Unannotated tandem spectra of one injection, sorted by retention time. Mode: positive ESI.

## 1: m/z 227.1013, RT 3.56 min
101.9506	5
139.0474	5
145.0173	11
153.0588	5
154.0645	34
155.0656	7
161.0624	5
181.0747	100
182.0792	12
189.0448	5
199.0852	62
200.0878	10
207.0518	5
209.0695	8

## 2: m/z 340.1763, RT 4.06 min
337.6691	100

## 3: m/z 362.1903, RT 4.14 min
177.1129	24
209.0474	22
227.0593	36
245.0669	30
362.1909	100

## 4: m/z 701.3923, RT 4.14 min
701.3916	100

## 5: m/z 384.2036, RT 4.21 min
381.1944	9
381.6943	14
382.1971	21
384.2022	100

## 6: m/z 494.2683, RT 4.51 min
144.0790	6
177.1106	5
491.2569	5
491.7660	4
492.2436	6
494.2673	100

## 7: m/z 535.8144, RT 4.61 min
133.0856	100
144.0768	30
166.0872	46
177.1127	57

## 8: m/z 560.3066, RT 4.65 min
133.0826	11
144.0741	8
177.1125	4
188.1013	9
557.8040	8
560.3078	100

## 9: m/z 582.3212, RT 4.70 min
133.0831	5
166.0925	12
177.1116	6
580.3207	7
582.3203	100

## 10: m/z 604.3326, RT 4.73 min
133.0832	6
144.0761	5
166.0921	5
177.1117	9
601.3312	4
604.3337	100

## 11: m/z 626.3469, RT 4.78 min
133.0867	9
144.0776	8
177.1100	8
623.3404	5
623.8378	8
626.3468	100

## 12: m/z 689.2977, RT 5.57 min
469.1210	4
689.2969	100

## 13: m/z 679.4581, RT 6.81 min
679.4594	100

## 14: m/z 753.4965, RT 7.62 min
753.4960	100

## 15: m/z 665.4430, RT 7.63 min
357.1399	2
665.4429	100

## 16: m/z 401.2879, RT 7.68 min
95.0855	1
109.1039	2
281.2472	9
282.2497	3
282.2767	1
283.2513	1
296.2937	62
297.2974	21
298.2991	2
401.2872	100

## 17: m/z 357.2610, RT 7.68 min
282.2784	21
357.2604	100

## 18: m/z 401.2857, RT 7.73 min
142.9390	4
281.2440	18
282.2600	5
296.2927	64
297.2954	21
298.2969	3
399.1764	4
399.3091	3
401.2843	100

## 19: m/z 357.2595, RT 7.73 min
282.2807	4
296.2929	61
297.2946	10
355.2834	4
357.2591	100

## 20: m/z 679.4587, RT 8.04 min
679.4583	100

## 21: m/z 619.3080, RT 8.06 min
499.3608	6
500.3595	2
539.3519	3
619.3082	100

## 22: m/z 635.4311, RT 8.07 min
133.0834	4
539.4172	4
635.4329	100

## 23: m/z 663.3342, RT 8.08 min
543.3802	6
663.3360	100

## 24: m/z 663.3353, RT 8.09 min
543.3914	3
544.3796	4
663.3355	100

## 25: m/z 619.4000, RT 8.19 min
499.3443	3
619.4003	100

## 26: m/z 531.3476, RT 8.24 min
529.3765	5
531.3491	100

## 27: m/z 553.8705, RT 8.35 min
111.0425	5
133.0832	8
144.0760	7
177.1100	12
287.1456	6
333.1876	6
551.3541	100
552.3545	41

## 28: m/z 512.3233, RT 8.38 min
133.0867	5
177.1110	6
261.1307	3
289.1609	3
331.1683	3
333.1877	3
377.2094	3
421.2393	3
509.3215	5
509.8139	6
512.3228	100

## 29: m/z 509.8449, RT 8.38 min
133.0872	10
134.0884	4
144.0757	9
171.0604	4
177.1119	10
243.1231	5
287.1479	3
333.1819	5
377.2141	6
399.2795	5
421.2251	5
422.2153	3
507.3275	100
508.3290	50

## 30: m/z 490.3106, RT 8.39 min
133.0871	5
144.0755	10
166.0892	5
177.1125	10
221.1370	2
289.1610	5
333.1874	7
377.2158	6
487.3527	8
487.8024	4
488.3641	6
490.3090	100

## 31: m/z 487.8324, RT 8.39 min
133.0863	55
144.0731	67
166.0883	38
177.1113	100
188.1033	40
221.1351	32
265.1612	26
333.1870	100
375.1977	24
377.2138	46
419.2269	37
463.2562	23
485.3391	42

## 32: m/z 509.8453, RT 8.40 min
133.0860	2
415.1843	2
421.2204	6
507.3279	100
508.3305	47

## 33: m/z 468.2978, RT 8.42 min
133.0865	7
144.0770	5
177.1119	4
289.1585	4
333.1840	7
377.2182	4
465.2993	7
465.7930	7
466.2882	4
468.2963	100

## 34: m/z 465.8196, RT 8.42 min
133.0872	5
144.0755	7
177.1115	7
178.1091	3
186.0874	3
289.1652	4
333.1884	6
337.1575	4
375.1950	2
377.2080	7
385.2551	2
419.2177	2
463.3017	100
464.3044	47

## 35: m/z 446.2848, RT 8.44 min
133.0854	11
166.0859	5
177.1073	8
333.1822	9
443.2759	5
443.3351	8
446.2853	100

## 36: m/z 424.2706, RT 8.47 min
309.2772	37
324.3258	31
385.1743	14
424.2703	100

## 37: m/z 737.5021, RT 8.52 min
737.5007	100
737.8980	1

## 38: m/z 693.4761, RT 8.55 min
134.0871	1
693.4754	100

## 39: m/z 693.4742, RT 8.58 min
605.4271	3
693.4743	100

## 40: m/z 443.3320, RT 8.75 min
309.2760	23
310.2779	8
323.2888	3
324.2982	2
443.3312	100

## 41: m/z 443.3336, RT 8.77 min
296.3289	3
309.2773	17
310.2790	5
443.3323	100

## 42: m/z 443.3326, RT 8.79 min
309.2765	14
310.2797	2
443.3331	100

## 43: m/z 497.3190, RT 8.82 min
144.0770	6
177.1107	15
188.0990	10
289.1608	13
333.1941	11
421.2328	5
497.3183	100

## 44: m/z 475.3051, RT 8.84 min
133.0861	6
166.0899	6
177.1132	7
221.1350	5
289.1590	6
311.2925	6
333.1870	8
377.2104	8
399.2716	7
421.2408	5
437.2325	7
472.2948	12
472.7894	8
473.3430	76
475.3066	100

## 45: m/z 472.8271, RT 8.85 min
133.0856	68
144.0780	100
177.1101	90
333.1899	69
419.2171	66

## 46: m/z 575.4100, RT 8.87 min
133.0863	5
575.4091	100

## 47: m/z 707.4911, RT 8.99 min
177.1084	1
707.4908	100

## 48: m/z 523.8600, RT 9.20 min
133.0847	94
144.0766	55
177.1111	100
221.1375	37
333.1834	46
421.2379	37

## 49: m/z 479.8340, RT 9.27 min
133.0854	100
144.0760	68
166.0873	33
177.1097	49
333.1862	42
375.1987	30
377.2173	35
378.2129	32
419.2200	54
421.2394	35

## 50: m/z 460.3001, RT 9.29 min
133.0831	10
144.0781	8
166.0892	9
177.1104	7
289.1588	8
331.1703	7
415.2591	9
457.3137	8
457.7876	10
458.3058	9
460.2993	100

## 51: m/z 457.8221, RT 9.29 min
133.0867	96
144.0747	100
221.1391	56
233.0727	35
333.1883	39
377.2144	42
455.3357	41

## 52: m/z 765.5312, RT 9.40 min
177.1133	3
765.5309	100

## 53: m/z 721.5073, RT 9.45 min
721.5060	100

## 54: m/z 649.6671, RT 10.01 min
102.0679	13
124.0806	15
133.0862	38
144.0761	51
166.0887	34
177.1112	39
188.1029	30
210.1142	22
221.1351	10
232.1225	12
235.7901	9
333.1898	12
334.1905	10
349.1719	10
375.1964	11
377.2145	27
378.2171	11
393.2023	10
419.2239	9
421.2367	20
481.2596	11
647.4683	100

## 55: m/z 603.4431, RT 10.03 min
603.4416	100

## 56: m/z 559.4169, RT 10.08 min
133.0867	2
559.4152	100

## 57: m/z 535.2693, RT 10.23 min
117.9595	6
435.2531	5
437.2585	5
447.2155	4
507.2710	14
508.2823	5
509.2842	8
535.2680	100

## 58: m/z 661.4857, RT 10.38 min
661.0705	1
661.4861	100

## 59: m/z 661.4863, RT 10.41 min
661.4846	100

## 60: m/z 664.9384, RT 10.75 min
133.0848	8
144.0759	6
166.0884	10
177.1136	7
188.1054	6
210.1113	4
232.1361	4
377.2163	6
421.2413	6
613.3375	4
657.3668	4
664.9363	100

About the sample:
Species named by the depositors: Homo sapiens
MS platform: maXis
Health: no asthma
Material: child mattress dust
Study: Mattress Dust
Repository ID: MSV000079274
